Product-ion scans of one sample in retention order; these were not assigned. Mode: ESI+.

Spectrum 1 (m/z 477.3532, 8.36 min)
strong (>30%): 477.357
medium (5-30%): 81.065 95.064 126.104 409.237 437.324 460.356 475.371
weak (<5%): 121.067 207.168 277.181 279.234 291.249 297.170 334.294 337.105 347.202 399.330 435.273 435.340 458.384 461.341

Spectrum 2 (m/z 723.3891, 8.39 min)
strong (>30%): 337.106
medium (5-30%): 117.094 167.133 184.089 251.116 267.157 293.315 317.075 337.043 338.094 338.118 364.244 467.370 486.308 555.207 663.435 721.313
weak (<5%): 228.151 311.200 325.194 423.230 705.534

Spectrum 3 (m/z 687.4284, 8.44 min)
strong (>30%): 297.024 315.039 613.352
medium (5-30%): 177.020 179.030 221.010 225.043 249.000 251.021 269.020 295.012 298.018 313.014 371.095 425.129 427.156 428.166 481.204 483.224 537.259 614.334 614.365

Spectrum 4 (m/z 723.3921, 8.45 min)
strong (>30%): 723.393
medium (5-30%): 499.138 555.174 611.258 667.323 721.396
weak (<5%): 93.060 115.074 184.071 337.095 338.156 379.132 443.061 482.142 500.138 537.180 555.222 593.250 668.291 668.344 669.344 721.494

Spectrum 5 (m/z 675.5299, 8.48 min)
strong (>30%): 184.072
medium (5-30%): 185.064 337.107 365.137
weak (<5%): 117.092 124.996 195.146 236.241 365.102 389.241 392.248 413.143 445.221 505.252 563.371 672.519 673.465

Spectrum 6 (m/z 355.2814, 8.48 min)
strong (>30%): 114.092 187.124 199.150 207.225 237.230 338.344 339.338 353.193 353.294
medium (5-30%): 203.149 228.774 229.062 257.158

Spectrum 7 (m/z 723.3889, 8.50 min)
strong (>30%): 723.392
medium (5-30%): 667.329 721.497
weak (<5%): 184.073 247.060 336.079 391.143 413.238 421.210 465.209 499.130 499.164 521.276 555.203 556.218 581.491 593.246 611.255 668.333 702.558 720.511 721.401

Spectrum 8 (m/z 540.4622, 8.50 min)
strong (>30%): 540.458
medium (5-30%): 109.103 110.099 121.052 156.044 157.104 173.117 174.114 281.300 282.278 283.266 285.311 290.223 365.249 366.375 436.384 476.453 521.433 522.421 537.333 537.542 538.416

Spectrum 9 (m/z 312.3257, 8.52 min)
strong (>30%): 105.034 149.055

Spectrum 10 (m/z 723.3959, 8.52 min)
strong (>30%): 337.111 723.396
medium (5-30%): 159.115 184.072 191.166 207.122 249.169 277.147 313.204 379.266 393.129 411.381 451.326 467.255 563.335 611.258 667.223 720.438 721.377 721.439 721.508 721.593

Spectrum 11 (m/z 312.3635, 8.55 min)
strong (>30%): 312.364
medium (5-30%): 149.061 165.125 207.142
weak (<5%): 225.130

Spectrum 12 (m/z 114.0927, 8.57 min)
strong (>30%): 114.082 114.097
medium (5-30%): 114.062

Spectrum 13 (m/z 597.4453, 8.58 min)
strong (>30%): 423.364 424.368
medium (5-30%): 95.094 131.107 170.123 175.140 189.161 273.222 280.248 298.244 327.265 356.307 406.335 411.355 413.375 425.376
weak (<5%): 219.103 221.185 256.194 280.088 295.221 439.317

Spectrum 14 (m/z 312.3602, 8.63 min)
strong (>30%): 312.363
medium (5-30%): 149.024 149.039 149.058 177.122 211.062 211.157 242.248 253.167 258.174 261.181 266.840 293.292 295.231 310.177 310.294

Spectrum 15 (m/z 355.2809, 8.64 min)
strong (>30%): 355.280
medium (5-30%): 184.967 210.122 312.336 328.984 352.219 353.023 353.210 353.329

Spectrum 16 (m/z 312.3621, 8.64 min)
strong (>30%): 107.121 129.053 149.057 189.122 211.169 251.118 254.198 310.236 310.861

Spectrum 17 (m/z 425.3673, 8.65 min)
strong (>30%): 180.989
medium (5-30%): 95.083 107.082 109.088 123.101 134.982 161.132 168.954 175.148 179.107 189.157 199.005 231.177 237.054 254.261 268.236 367.194 405.380 407.326 407.368 411.353 423.251

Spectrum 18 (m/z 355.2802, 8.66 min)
strong (>30%): 111.110 355.282
medium (5-30%): 97.087 107.091 209.201 214.159 233.124 243.211 259.212 267.289 280.238 313.306 331.303 338.293 353.270

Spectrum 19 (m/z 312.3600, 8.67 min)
strong (>30%): 97.069 113.127 149.048 229.148 246.960 275.169 293.162 293.233 294.172

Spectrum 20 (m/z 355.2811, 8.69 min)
strong (>30%): 355.280
medium (5-30%): 97.068 109.096 167.095 204.158 240.267 242.241 244.211 268.263 278.185 284.264 284.288 284.313 309.318 338.379 353.286

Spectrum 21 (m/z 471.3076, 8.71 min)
strong (>30%): 471.307
medium (5-30%): 144.116 193.025 211.196 232.136 278.162 289.269 309.319 314.300 331.230 375.391 421.334 427.377 436.388 453.418 453.463 469.334 469.368 469.404 469.443
weak (<5%): 451.282 451.360

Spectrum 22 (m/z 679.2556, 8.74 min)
strong (>30%): 184.069 365.136 366.144
medium (5-30%): 97.029 137.921 143.109 165.088 184.020 185.075 261.106 337.090 338.044 338.097 367.331 379.239 392.238 519.188 676.367 676.541 677.383 677.472 677.556

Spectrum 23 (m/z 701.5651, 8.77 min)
strong (>30%): 184.074
medium (5-30%): 104.100 185.082 186.080 505.325 699.477 699.520
weak (<5%): 83.054 97.102 155.077 233.177 251.103 252.273 262.212 262.247 264.268 291.211 299.217 374.224 507.335 680.457 698.531

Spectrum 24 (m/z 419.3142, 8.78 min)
strong (>30%): 85.104 127.150 149.022 167.034 217.162 417.325 417.350
medium (5-30%): 132.972 163.144 194.054 237.171 240.065 255.222 271.235 275.145 276.172 293.158 365.323 381.130 399.360 416.362 417.213

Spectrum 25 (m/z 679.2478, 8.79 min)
strong (>30%): 184.070 337.098 365.132
medium (5-30%): 124.996 157.099 158.106 185.076 256.259 261.103 267.162 283.202 303.194 303.240 337.121 345.277 366.110 366.145 384.134 495.264 659.558 675.545 677.494

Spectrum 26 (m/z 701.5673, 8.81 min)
strong (>30%): 184.074
medium (5-30%): 185.080 699.552 701.562
weak (<5%): 86.088 97.054 108.083 125.094 155.101 157.117 183.093 289.172 313.692 348.326 365.109 401.263 409.270 442.357 447.301 503.306 698.518 699.499

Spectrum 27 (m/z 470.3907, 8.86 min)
strong (>30%): 429.326 429.369 430.370
medium (5-30%): 99.045 158.114 177.121 203.157 204.150 214.107 230.156 231.209 235.242 257.203 257.232 306.081 357.318 393.263 411.298 412.360 428.315 430.336 470.398

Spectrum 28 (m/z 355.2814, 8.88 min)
strong (>30%): 355.278
medium (5-30%): 149.054 157.089 222.055 321.163 353.268 353.328

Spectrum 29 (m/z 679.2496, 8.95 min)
strong (>30%): 184.073 337.100 365.136
medium (5-30%): 86.111 163.080 167.137 190.162 219.100 280.235 327.208 337.062 338.115 342.205 365.082 366.076 366.139 495.275 609.407 663.433 663.489 664.460 676.526

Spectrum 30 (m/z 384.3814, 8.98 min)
strong (>30%): 97.106 100.112 176.153 229.175 251.141 286.213 301.246 339.336 366.353 367.331 382.279 382.318 382.369 382.421
medium (5-30%): 300.303

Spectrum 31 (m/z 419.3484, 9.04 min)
strong (>30%): 153.055
medium (5-30%): 134.076 135.117 141.054 154.051 161.117 162.057 175.152 187.021 223.048 272.116 311.101 311.127 337.106 342.035 347.331 355.295 376.358 399.280 404.405 417.309 417.416

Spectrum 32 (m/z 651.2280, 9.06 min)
strong (>30%): 337.106
medium (5-30%): 115.067 171.100 264.270 310.364 338.099 411.346 648.462 649.473 649.556
weak (<5%): 105.065 111.100 172.133 178.163 213.152 221.101 292.146 295.138 309.164 332.977 354.286 631.574

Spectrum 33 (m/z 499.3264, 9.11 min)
strong (>30%): 149.127 155.110 173.122 189.080 215.109 232.191 244.165 245.231 289.120 298.246 303.291 457.340 479.398 497.406
medium (5-30%): 281.242 330.980

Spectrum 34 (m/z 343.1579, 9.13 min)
strong (>30%): 163.074 164.078
medium (5-30%): 152.110 162.961 163.034 262.243 267.142 341.037 341.332 341.362

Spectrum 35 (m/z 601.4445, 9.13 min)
strong (>30%): 411.359
medium (5-30%): 159.109 317.169 318.177 412.363 413.353 601.436
weak (<5%): 111.115 155.065 172.114 173.122 211.146 229.203 261.102 279.227 285.194 319.230 360.282 365.126 412.242 441.339 586.448

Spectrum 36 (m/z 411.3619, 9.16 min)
strong (>30%): 409.348 409.392 411.356
medium (5-30%): 109.096 133.098 135.122 161.085 175.142 187.147 192.180 197.134 203.169 207.176 244.211 260.248 261.263 271.243 285.236 297.259 353.304 355.259 395.344

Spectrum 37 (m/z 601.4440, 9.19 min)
strong (>30%): 317.170 601.450
medium (5-30%): 297.229 306.181 315.166 318.165 318.198 319.191 411.312 411.366 412.363 599.464
weak (<5%): 157.092 195.109 213.114 279.193 296.214 319.227 346.193 366.140 411.245 412.319

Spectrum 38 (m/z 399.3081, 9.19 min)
strong (>30%): 175.148 399.304
medium (5-30%): 95.071 137.133 188.237 243.205 271.206 311.269 355.283 379.343 379.385 397.355
weak (<5%): 229.193

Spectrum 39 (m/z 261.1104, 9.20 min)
strong (>30%): 261.107
medium (5-30%): 203.165

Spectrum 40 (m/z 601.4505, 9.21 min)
strong (>30%): 317.172 365.141 411.364 412.361 601.442
medium (5-30%): 146.120 153.129 177.163 217.145 221.139 255.183 261.092 275.199 318.156 319.182 393.364 395.368 411.259 483.418 598.453 599.400 599.476

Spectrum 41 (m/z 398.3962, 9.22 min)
strong (>30%): 109.097 121.064 125.133 147.119 153.153 161.124 188.145 226.152 289.191 380.402 381.386 396.312 396.354
medium (5-30%): 145.101 184.163 287.254 381.010

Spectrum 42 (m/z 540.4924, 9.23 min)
strong (>30%): 250.258 251.254 522.482
medium (5-30%): 95.090 99.043 195.104 195.123 195.134 228.145 250.201 269.257 277.205 282.281 283.284 299.239 338.284 480.436 504.454 522.372 522.525 523.503 525.492

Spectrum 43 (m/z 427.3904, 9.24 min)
strong (>30%): 93.066 95.053 109.095 131.088 135.120 177.161 189.173 193.102 198.134 203.187 205.197 207.208 217.175 256.192 262.119 285.270 291.270 292.247 355.192 358.353 366.307 427.386

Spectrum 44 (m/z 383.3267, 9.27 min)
strong (>30%): 383.332
medium (5-30%): 163.155 197.131 243.102 247.163 248.248 275.232 289.228 314.288 381.137 381.275
weak (<5%): 158.098 255.199 286.002 299.279 338.346 340.344 367.182 381.308 381.341

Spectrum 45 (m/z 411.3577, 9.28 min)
strong (>30%): 411.355
medium (5-30%): 111.121 119.065 123.121 161.114 163.141 173.059 173.097 178.117 183.101 193.191 213.156 223.144 234.229 235.181 241.164 351.313 381.379 391.297 395.341 395.371 409.383

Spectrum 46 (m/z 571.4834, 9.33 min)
strong (>30%): 411.363
medium (5-30%): 183.124 261.093 261.150 279.239 284.264 337.114 412.369 423.280
weak (<5%): 117.095 137.127 181.120 203.132 225.166 245.218 296.212 410.423 412.278 510.340 550.486 553.296 568.432

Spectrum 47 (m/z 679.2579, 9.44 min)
strong (>30%): 337.104 365.132
medium (5-30%): 175.114 233.077 243.095 265.137 280.258 281.203 284.278 337.044 338.107 339.107 339.274 365.013 366.140 367.125 417.321 676.434 676.600 677.412 677.454 677.509

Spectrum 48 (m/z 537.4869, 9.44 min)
strong (>30%): 537.481
medium (5-30%): 83.083 95.081 125.125 133.100 151.084 173.129 175.125 189.164 195.183 211.163 250.258 252.922 262.252 280.265 284.253 307.251 518.449 518.491 518.598 519.503 535.424

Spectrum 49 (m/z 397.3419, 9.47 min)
strong (>30%): 397.341
medium (5-30%): 107.045 125.104 125.141 133.101 169.128 171.117 173.129 175.141 189.166 199.132 222.076 228.181 261.253 273.039 275.275 293.219 331.328 352.357 379.347 395.175 395.365

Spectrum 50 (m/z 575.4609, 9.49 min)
strong (>30%): 365.135 575.457
medium (5-30%): 121.097 135.119 169.107 193.089 222.159 261.107 262.210 263.184 278.147 280.268 309.306 319.184 319.230 337.086 337.113 365.046 365.100 366.140 383.379 483.435

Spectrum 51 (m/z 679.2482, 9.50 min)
strong (>30%): 337.106 365.135
medium (5-30%): 184.043 263.152 283.268 338.077 366.146 367.139 676.517 676.591 677.551
weak (<5%): 131.077 175.081 175.143 184.061 188.114 243.069 293.144 295.203 338.122 392.250 436.297

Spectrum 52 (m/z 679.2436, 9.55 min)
strong (>30%): 337.101 365.133
medium (5-30%): 283.264 338.100 366.128 379.255 676.563 677.505 677.540
weak (<5%): 175.131 189.180 245.115 268.157 279.160 284.252 365.040 367.105 367.135 379.231 423.330 676.474 677.431

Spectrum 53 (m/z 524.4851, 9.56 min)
strong (>30%): 250.251 506.488
medium (5-30%): 211.133 236.246 238.249 249.191 250.167 251.252 252.264 264.273 268.264 269.264 278.281 280.211 506.281 506.595 507.497 521.373
weak (<5%): 409.318 506.408 507.435 522.597

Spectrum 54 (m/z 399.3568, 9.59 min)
strong (>30%): 399.360
medium (5-30%): 97.060 109.062 149.092 149.133 185.112 207.211 213.153 217.168 245.198 259.223 260.201 289.285 303.308 311.292 316.312 381.340 382.360 397.223 397.282 397.335 397.374

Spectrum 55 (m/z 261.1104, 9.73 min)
strong (>30%): 158.881 207.135

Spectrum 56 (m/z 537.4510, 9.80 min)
strong (>30%): 154.124 226.886 262.249 264.264 265.273 282.281 309.216 310.312 363.793 409.326 426.809 489.322 489.797 502.478 520.473 520.514 520.550 521.500
medium (5-30%): 328.753 383.063 391.394 519.470

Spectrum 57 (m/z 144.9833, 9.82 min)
strong (>30%): 121.946 121.969 144.980
medium (5-30%): 122.976 123.937 131.953 132.965

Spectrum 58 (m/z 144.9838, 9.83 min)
strong (>30%): 121.965 144.986
medium (5-30%): 131.942 131.965
weak (<5%): 122.164

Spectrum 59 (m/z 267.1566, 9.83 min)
strong (>30%): 267.156
medium (5-30%): 108.907

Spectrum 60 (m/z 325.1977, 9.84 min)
strong (>30%): 325.197
medium (5-30%): 257.845 260.955 279.899 287.169

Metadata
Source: Homo sapiens
Instrument: maXis
Extract: 80% methanol
Material: skin swab
Method: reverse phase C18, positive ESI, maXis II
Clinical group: deceased
Treatment: decomposition of donor body outdoors
Study: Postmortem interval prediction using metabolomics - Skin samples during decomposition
